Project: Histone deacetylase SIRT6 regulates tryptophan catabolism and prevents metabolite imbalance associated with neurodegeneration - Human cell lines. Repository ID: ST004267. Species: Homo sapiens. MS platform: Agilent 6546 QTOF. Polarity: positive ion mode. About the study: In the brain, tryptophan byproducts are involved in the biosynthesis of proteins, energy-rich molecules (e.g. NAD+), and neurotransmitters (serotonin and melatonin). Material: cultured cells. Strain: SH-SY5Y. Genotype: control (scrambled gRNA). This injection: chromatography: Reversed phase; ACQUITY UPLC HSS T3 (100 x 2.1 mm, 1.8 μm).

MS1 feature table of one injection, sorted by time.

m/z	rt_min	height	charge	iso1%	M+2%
632.249	6.46	2.7e4	2	72	-
205.372	6.46	2.7e4	-	-	-
703.386	6.46	2.6e4	-	-	-
841.324	6.46	2.5e4	1	50	-
514.202	6.46	2.2e4	-	-	-
237.086	6.46	2.2e4	-	-	-
143.073	6.46	2.2e4	-	-	-
205.391	6.46	2.1e4	-	-	-
203.081	6.46	2.0e4	-	-	-
170.060	6.46	2.0e4	-	-	-
305.021	6.46	1.8e4	-	-	-
916.181	6.46	1.6e4	-	-	-
173.071	6.46	1.5e4	-	-	-
871.282	6.46	1.5e4	-	-	-
870.277	6.46	1.4e4	-	-	-
289.049	6.46	1.4e4	-	-	-
631.307	6.48	4.1e4	-	-	-
364.222	6.48	4.1e4	-	-	-
407.170	6.48	3.5e4	1	31	-
118.065	6.48	2.8e4	-	-	-
912.162	6.48	2.0e4	1	41	-
788.171	6.50	7.4e4	1	30	12
868.136	6.50	3.9e4	1	29	15
390.186	6.50	3.1e4	1	31	-
449.199	6.50	2.3e4	-	-	-
160.133	6.50	1.7e4	-	-	-
340.162	6.52	7.7e4	-	-	-
453.150	6.52	4.5e4	1	27	-
698.385	6.52	2.7e4	1	40	-
679.221	6.52	2.5e4	-	-	-
405.201	6.52	2.4e4	2	40	-
832.114	6.52	2.3e4	1	35	-
204.159	6.52	1.5e4	-	-	-
204.060	6.54	1.2e5	1	10	-
283.126	6.54	1.0e5	1	14	-
115.087	6.54	9.0e4	-	-	-
369.212	6.54	8.3e4	1	21	-
246.127	6.54	6.1e4	1	18	-
424.211	6.54	4.8e4	-	-	-
327.099	6.54	4.7e4	-	-	-
96.081	6.54	4.4e4	-	-	-
196.028	6.54	4.0e4	-	-	-
153.578	6.54	3.5e4	-	-	-
125.535	6.54	3.3e4	-	-	-
255.042	6.54	3.3e4	-	-	-
311.127	6.54	2.5e4	-	-	-
97.036	6.54	2.2e4	-	-	-
394.589	6.54	2.1e4	2	47	-
109.560	6.54	2.0e4	-	-	-
239.070	6.54	1.9e4	-	-	-
317.144	6.54	1.9e4	-	-	-
878.087	6.54	1.8e4	-	-	-
223.092	6.54	1.8e4	-	-	-
295.150	6.54	1.6e4	-	-	-
69.069	6.54	1.4e4	-	-	-
486.291	6.54	1.4e4	-	-	-
79.054	6.54	1.4e4	-	-	-
194.032	6.57	9.9e4	-	-	-
90.976	6.57	9.0e4	-	-	-
80.948	6.57	6.6e4	-	-	-
117.549	6.57	5.5e4	-	-	-
510.193	6.57	4.7e4	2	46	-
245.185	6.57	4.2e4	-	-	-
82.945	6.57	2.1e4	-	-	-
363.624	6.57	2.1e4	-	-	-
174.123	6.57	1.9e4	-	-	-
439.675	6.57	1.5e4	-	-	-
102.091	6.59	9.2e4	-	-	-
340.465	6.59	7.9e4	3	48	-
231.120	6.59	2.5e4	-	-	-
380.111	6.59	2.3e4	-	-	-
551.966	6.59	1.5e4	-	-	-
227.558	6.61	9.0e4	-	-	-
293.113	6.61	8.2e4	-	-	-
454.109	6.61	4.2e4	-	-	-
315.094	6.61	4.1e4	-	-	-
593.265	6.61	2.3e4	-	-	-
497.201	6.61	1.8e4	-	-	-
890.118	6.61	1.5e4	1	40	-
295.164	6.63	6.0e4	-	-	-
434.572	6.63	3.0e4	2	36	-
263.142	6.63	2.7e4	-	-	-
432.025	6.63	2.1e4	2	48	-
996.703	6.63	1.9e4	-	-	-
417.244	6.63	1.7e4	-	-	-
573.287	6.63	1.7e4	-	-	-
502.249	6.63	1.5e4	-	-	-
343.197	6.63	1.5e4	-	-	-
494.713	6.65	9.5e4	2	47	-
249.087	6.65	9.0e4	-	-	-
508.002	6.65	8.2e4	1	15	-
301.474	6.65	7.4e4	2	21	-
712.362	6.65	6.9e4	-	-	-
712.219	6.65	6.4e4	-	-	-
830.753	6.65	6.0e4	3	80	-
988.419	6.65	5.3e4	-	-	-
830.586	6.65	4.6e4	3	129	-
712.075	6.65	4.4e4	-	-	-
712.505	6.65	4.2e4	-	-	-
712.648	6.65	3.1e4	-	-	-
